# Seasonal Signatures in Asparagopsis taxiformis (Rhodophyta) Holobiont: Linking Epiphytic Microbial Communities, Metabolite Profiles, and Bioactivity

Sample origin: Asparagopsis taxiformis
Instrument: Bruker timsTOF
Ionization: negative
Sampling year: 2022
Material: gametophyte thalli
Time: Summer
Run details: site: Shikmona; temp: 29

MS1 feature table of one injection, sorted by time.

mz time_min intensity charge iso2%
708.6248 6.37 3.4e3 - -
542.7937 6.37 3.3e3 - -
596.6685 6.37 2.4e3 - -
757.5358 6.37 2.3e3 - -
548.7879 6.37 2.3e3 - -
837.4624 6.37 1.7e3 - -
668.5896 6.37 1.6e3 - -
512.6676 6.37 1.6e3 - -
440.8616 6.37 1.3e3 - -
702.6293 6.39 3.9e3 - -
782.4035 6.39 2.7e3 - -
351.2184 6.39 2.6e3 - -
208.9283 6.39 1.9e3 - -
759.5344 6.39 1.9e3 - -
121.0295 6.39 1.8e3 - -
206.9302 6.39 1.6e3 - -
594.6711 6.39 1.6e3 - -
399.7653 6.41 4.8e3 - -
401.7631 6.41 4.1e3 - -
677.5240 6.41 3.7e3 - -
685.5148 6.41 3.7e3 - -
729.5059 6.41 3.1e3 - -
772.4132 6.41 3.1e3 - -
400.8685 6.41 2.8e3 - -
721.5132 6.41 2.8e3 - -
599.5969 6.41 2.7e3 - -
601.5954 6.41 2.6e3 - -
640.5962 6.41 1.8e3 - -
642.5933 6.41 1.5e3 - -
664.5109 6.43 4.4e3 - -
668.5063 6.43 4.1e3 - -
686.6846 6.43 3.5e3 - -
342.7487 6.43 1.9e3 - -
359.8153 6.43 1.8e3 - -
414.7477 6.43 1.7e3 - -
412.7500 6.43 1.7e3 - -
684.6868 6.43 1.6e3 - -
526.6637 6.45 4.1e3 - -
524.6655 6.45 2.8e3 - -
354.9013 6.45 2.7e3 - -
528.6617 6.45 2.4e3 - -
496.6719 6.45 1.5e3 - -
310.8781 6.45 1.2e3 - -
206.8316 6.47 3.6e3 - -
208.8295 6.47 3.0e3 - -
766.4258 6.49 4.5e3 - -
760.4320 6.49 3.9e3 - -
403.1521 6.49 3.5e3 - -
445.1625 6.49 3.3e3 - -
340.7511 6.49 3.1e3 - -
642.5101 6.49 2.7e3 - -
752.6358 6.49 2.6e3 - -
708.6464 6.49 2.5e3 - -
750.6370 6.49 2.1e3 - -
508.6604 6.49 2.1e3 - -
510.6565 6.49 2.1e3 - -
435.1779 6.49 1.9e3 - -
366.7277 6.49 1.9e3 - -
660.6986 6.49 1.6e3 - -
658.7029 6.49 1.5e3 - -
284.7421 6.51 4.3e3 - -
620.6061 6.51 3.0e3 - -
700.6534 6.51 2.6e3 - -
575.6594 6.51 2.0e3 - -
288.7382 6.53 4.0e3 - -
622.6048 6.53 2.6e3 - -
262.9217 6.53 1.8e3 - -
338.7530 6.53 1.7e3 - -
286.9702 6.53 1.6e3 - -
257.1554 6.53 1.5e3 - -
590.5778 6.55 4.5e3 - -
354.8290 6.55 4.4e3 - -
588.5805 6.55 4.4e3 - -
531.8905 6.55 3.0e3 - -
520.6549 6.55 2.8e3 - -
620.5722 6.55 2.8e3 - -
592.5759 6.55 2.8e3 - -
614.5770 6.55 2.8e3 - -
586.5819 6.55 2.7e3 - -
271.2285 6.55 2.1e3 - -
656.6613 6.55 2.0e3 - -
654.6630 6.55 2.0e3 - -
680.5037 6.55 1.9e3 - -
312.8230 6.55 1.9e3 - -
620.7552 6.55 1.6e3 - -
530.6950 6.57 4.4e3 - -
534.6922 6.57 4.4e3 - -
282.9749 6.57 4.3e3 - -
535.8874 6.57 3.2e3 - -
622.7543 6.57 1.7e3 - -
678.5077 6.57 1.7e3 - -
481.0626 6.59 3.2e3 - -
483.0605 6.59 2.4e3 - -
682.5025 6.59 1.7e3 - -
212.8383 6.59 1.6e3 - -
473.0741 6.61 2.4e3 - -
138.9405 6.61 2.4e3 - -
124.9245 6.61 2.3e3 - -
126.9218 6.61 2.2e3 - -
140.9381 6.61 2.1e3 - -
702.4101 6.61 1.9e3 - -
317.2125 6.61 1.6e3 - -
471.0752 6.61 1.5e3 - -
528.5811 6.63 1.8e3 - -
704.4089 6.63 1.5e3 - -
530.5788 6.63 1.4e3 - -
456.6938 6.65 4.3e3 - -
145.0509 6.65 4.2e3 - -
425.1582 6.65 4.1e3 - -
467.0901 6.65 2.8e3 - -
465.0927 6.65 2.8e3 - -
431.1721 6.65 2.7e3 - -
513.0782 6.65 2.3e3 - -
446.6564 6.65 2.1e3 - -
768.5170 6.65 2.0e3 - -
770.5130 6.65 1.9e3 - -
712.5299 6.65 1.8e3 - -
766.5196 6.65 1.6e3 - -
658.6613 6.65 1.5e3 - -
230.8311 6.65 1.4e3 - -
404.8174 6.67 3.4e3 - -
297.1541 6.67 2.1e3 - -
448.6545 6.67 1.8e3 - -
714.5278 6.67 1.7e3 - -
526.5832 6.67 1.4e3 - -
814.4652 6.69 3.0e3 - -
242.7499 6.69 2.6e3 - -
810.4675 6.69 2.0e3 - -
533.9055 6.69 1.7e3 - -
398.6704 6.69 1.6e3 - -
414.7650 6.69 1.4e3 - -
780.3780 6.71 4.6e3 - -
778.3811 6.71 4.6e3 - -
535.9036 6.71 3.5e3 - -
812.4663 6.71 3.3e3 - -
782.3759 6.71 3.1e3 - -
776.3828 6.71 2.9e3 - -
236.7560 6.71 2.6e3 - -
424.6679 6.71 2.3e3 - -
400.6682 6.71 2.1e3 - -
537.9018 6.71 2.0e3 - -
414.9046 6.71 1.9e3 - -
816.4623 6.71 1.9e3 - -
350.2340 6.71 1.5e3 - -
824.3277 6.72 4.5e3 - -
826.3251 6.72 3.6e3 - -
822.3296 6.72 3.5e3 - -
410.8285 6.72 3.3e3 - -
820.3314 6.72 1.6e3 - -
515.2052 6.74 2.0e3 - -
541.7061 6.74 1.9e3 - -
574.7393 6.74 1.8e3 - -
219.1065 6.76 3.1e3 - -
517.2035 6.76 2.0e3 - -
457.2608 6.76 1.7e3 - -
576.7377 6.76 1.6e3 - -
332.7413 6.76 1.1e3 - -
269.2128 6.78 2.9e3 - -
512.6846 6.78 2.8e3 - -
482.7872 6.78 2.8e3 - -
480.7886 6.78 2.2e3 - -
356.9174 6.78 1.7e3 - -
252.7520 6.80 1.3e3 - -
562.7126 6.82 4.2e3 - -
564.7109 6.82 3.5e3 - -
362.8876 6.82 3.5e3 - -
366.8831 6.82 3.2e3 - -
560.7159 6.82 2.8e3 - -
602.6674 6.82 2.5e3 - -
262.9217 6.82 2.2e3 - -
612.6584 6.82 2.0e3 - -
572.7418 6.82 1.9e3 - -
560.6696 6.82 1.8e3 - -
462.8225 6.82 1.7e3 - -
558.6726 6.82 1.5e3 - -
395.2446 6.85 4.1e3 - -
446.8100 6.85 2.4e3 - -
444.8119 6.85 2.3e3 - -
570.7444 6.85 1.8e3 - -
657.5656 6.87 3.8e3 - -
659.5634 6.87 3.7e3 - -
450.8052 6.87 3.2e3 - -
468.6462 6.87 2.9e3 - -
312.9147 6.87 2.7e3 - -
568.7486 6.87 1.7e3 - -
376.9074 6.87 1.3e3 - -
166.9574 6.87 1.2e3 - -
332.7288 6.89 4.6e3 - -
100.9871 6.89 3.1e3 - -
464.6502 6.89 2.8e3 - -
498.8052 6.89 2.5e3 - -
640.5754 6.89 2.1e3 - -
334.8969 6.90 4.7e3 - -
334.7264 6.90 4.5e3 - -
256.8462 6.90 4.3e3 - -
260.8418 6.90 3.6e3 - -
433.2598 6.90 3.4e3 - -
496.8079 6.90 2.7e3 - -
136.8776 6.90 1.5e3 - -
440.8613 6.90 1.5e3 - -
246.9261 6.90 1.4e3 - -
103.0036 6.90 1.2e3 - -
365.2334 6.92 2.5e3 - -
204.9136 6.92 2.3e3 - -
626.7160 6.94 4.5e3 - -
624.7189 6.94 3.4e3 - -
494.6326 6.94 3.1e3 - -
628.7140 6.94 3.1e3 - -
496.6305 6.94 2.6e3 - -
324.0786 6.96 4.1e3 - -
610.6212 6.96 3.9e3 - -
616.6134 6.96 3.7e3 - -
318.8474 6.96 3.3e3 - -
458.0822 6.96 2.0e3 - -
445.1994 6.99 4.4e3 - -
601.7873 6.99 4.1e3 - -
385.1786 6.99 3.6e3 - -
309.1742 6.99 3.4e3 - -
624.6557 6.99 3.1e3 - -
598.6037 6.99 3.0e3 - -
600.6008 6.99 2.9e3 - -
622.6576 6.99 2.6e3 - -
242.8303 6.99 2.6e3 - -
603.7845 6.99 2.5e3 - -
508.9468 6.99 2.4e3 - -
599.7888 6.99 2.4e3 - -
246.8263 6.99 1.9e3 - -
305.2158 7.01 4.6e3 - -
244.8282 7.01 4.3e3 - -
556.0200 7.03 3.3e3 - -
219.1030 7.03 2.8e3 - -
274.1816 7.03 2.6e3 - -
480.6582 7.03 1.5e3 - -
340.9398 7.05 4.8e3 - -
530.6944 7.05 4.0e3 - -
276.7998 7.05 4.0e3 - -
287.2231 7.05 3.5e3 - -
658.5891 7.05 2.0e3 - -
356.8265 7.05 1.7e3 - -
536.6881 7.05 1.4e3 - -
194.9061 7.05 1.2e3 - -
344.9355 7.07 4.5e3 - -
454.8186 7.07 4.4e3 - -
419.1065 7.07 2.8e3 - -
782.5577 7.07 2.6e3 - -
456.8166 7.07 2.5e3 - -
784.5576 7.07 2.4e3 - -
444.7692 7.08 4.7e3 - -
297.2438 7.08 4.0e3 - -
567.0313 7.08 3.4e3 - -
563.0372 7.08 3.3e3 - -
724.5242 7.08 2.5e3 - -
379.2498 7.08 2.1e3 - -
726.5221 7.08 2.1e3 - -
384.7572 7.08 1.4e3 - -
215.8381 7.08 1.3e3 - -
425.6579 7.10 4.7e3 - -
358.7380 7.10 3.0e3 - -
360.7365 7.10 2.9e3 - -
716.5259 7.10 1.3e3 - -
881.3481 7.12 3.1e3 - -
599.5957 7.12 2.5e3 - -
883.3475 7.12 2.3e3 - -
601.5942 7.12 2.0e3 - -
879.3512 7.12 1.9e3 - -
570.5455 7.14 4.6e3 - -
505.9705 7.14 2.2e3 - -
208.9084 7.14 1.2e3 - -
284.8231 7.17 4.4e3 - -
288.8189 7.17 4.2e3 - -
682.5081 7.17 3.8e3 - -
674.5153 7.17 3.8e3 - -
712.4317 7.17 2.6e3 - -
330.7436 7.17 2.4e3 - -
250.7541 7.17 2.0e3 - -
252.7519 7.17 1.7e3 - -
332.7417 7.20 2.4e3 - -
235.1341 7.20 2.1e3 - -
640.5282 7.23 1.8e3 - -
335.2232 7.25 3.8e3 - -
688.6543 7.25 3.7e3 - -
366.7279 7.25 3.3e3 - -
510.6550 7.25 2.7e3 - -
508.6569 7.25 2.4e3 - -
690.6531 7.25 2.3e3 - -
320.7397 7.25 1.9e3 - -
490.6473 7.25 1.9e3 - -
318.7414 7.25 1.8e3 - -
492.6436 7.25 1.4e3 - -
560.6977 7.28 4.5e3 - -
295.2284 7.28 4.4e3 - -
562.6955 7.28 3.4e3 - -
644.7054 7.28 2.6e3 - -
686.6565 7.28 2.6e3 - -
642.7068 7.28 2.3e3 - -
718.5423 7.28 2.1e3 - -
422.6573 7.28 1.9e3 - -
364.7305 7.28 1.5e3 - -
558.6990 7.30 2.9e3 - -
716.5450 7.30 2.7e3 - -
416.6636 7.30 2.0e3 - -
296.7591 7.30 1.5e3 - -
299.2600 7.31 2.9e3 - -
221.1186 7.31 1.8e3 - -
732.5589 7.33 3.6e3 - -
194.9064 7.33 1.3e3 - -
664.6684 7.35 3.6e3 - -
686.5708 7.35 3.5e3 - -
734.5575 7.35 3.3e3 - -
642.6211 7.35 3.2e3 - -
666.6655 7.35 2.8e3 - -
688.5699 7.35 2.8e3 - -
600.6512 7.35 2.4e3 - -
383.2443 7.35 2.3e3 - -
640.6239 7.35 2.3e3 - -
684.5721 7.35 2.2e3 - -
650.6528 7.35 2.1e3 - -
652.6502 7.35 2.0e3 - -
730.5598 7.35 1.8e3 - -
662.6701 7.35 1.8e3 - -
736.5555 7.35 1.6e3 - -
524.7227 7.35 1.6e3 - -
441.7583 7.39 1.6e3 - -
599.5954 7.39 1.6e3 - -
283.2288 7.39 1.5e3 - -
601.5943 7.39 1.4e3 - -
188.9058 7.39 1.3e3 - -
225.1866 7.41 4.6e3 - -
507.9858 7.41 1.5e3 - -
266.8183 7.44 4.0e3 - -
162.9604 7.44 2.3e3 - -
421.1026 7.46 2.1e3 - -
510.6555 7.46 1.9e3 - -
524.7223 7.46 1.2e3 - -
650.5719 7.48 3.0e3 - -
653.3026 7.48 2.7e3 - -
654.5677 7.48 1.9e3 - -
648.5745 7.48 1.8e3 - -
652.5697 7.50 3.6e3 - -
337.2393 7.50 2.9e3 - -
490.6464 7.50 1.5e3 - -
690.6673 7.50 1.2e3 - -
337.2068 7.52 2.8e3 - -
422.6576 7.52 1.7e3 - -
236.7564 7.52 1.4e3 - -
492.6451 7.52 1.4e3 - -
391.2527 7.52 1.3e3 - -
552.6801 7.52 1.3e3 - -
700.5152 7.53 4.6e3 - -
494.6739 7.53 4.4e3 - -
630.6076 7.53 4.2e3 - -
636.6018 7.53 3.6e3 - -
794.4557 7.53 3.4e3 - -
796.4549 7.53 3.3e3 - -
496.6722 7.53 2.8e3 - -
750.5071 7.53 2.8e3 - -
752.5051 7.53 2.4e3 - -
748.5086 7.53 2.1e3 - -
792.4582 7.53 2.0e3 - -
798.4527 7.53 1.8e3 - -
416.6632 7.53 1.6e3 - -
692.5231 7.55 4.4e3 - -
492.6759 7.55 3.0e3 - -
542.6591 7.55 1.7e3 - -
369.3016 7.59 3.2e3 - -
569.6225 7.62 2.8e3 - -
399.1523 7.62 2.4e3 - -
401.1499 7.62 2.4e3 - -
250.7542 7.62 1.6e3 - -
890.3374 7.66 2.9e3 - -
560.6037 7.69 4.0e3 - -
558.6054 7.69 3.5e3 - -
226.1820 7.69 2.9e3 - -
274.1854 7.69 2.9e3 - -
464.6675 7.69 2.1e3 - -
562.6012 7.69 1.9e3 - -
456.6755 7.69 1.8e3 - -
556.6071 7.69 1.7e3 - -
251.2023 7.71 2.0e3 - -
172.9109 7.71 1.5e3 - -
344.9999 7.72 4.2e3 - -
510.7413 7.72 1.5e3 - -
618.6086 7.78 2.1e3 - -
609.0149 7.80 1.8e3 - -
447.1381 7.82 4.6e3 - -
263.1659 7.82 3.5e3 - -
433.2606 7.88 4.0e3 - -
391.2502 7.88 3.5e3 - -
384.0142 7.88 2.0e3 - -
274.9938 7.88 1.5e3 - -
474.3884 7.88 1.3e3 - -
588.6693 7.90 3.9e3 - -
594.6642 7.90 3.7e3 - -
419.2813 7.90 2.3e3 - -
288.7790 7.92 1.1e3 - -
428.8178 7.94 1.8e3 - -
430.8155 7.94 1.8e3 - -
347.0160 7.96 2.3e3 - -
138.8754 7.96 2.2e3 - -
548.6162 7.96 1.7e3 - -
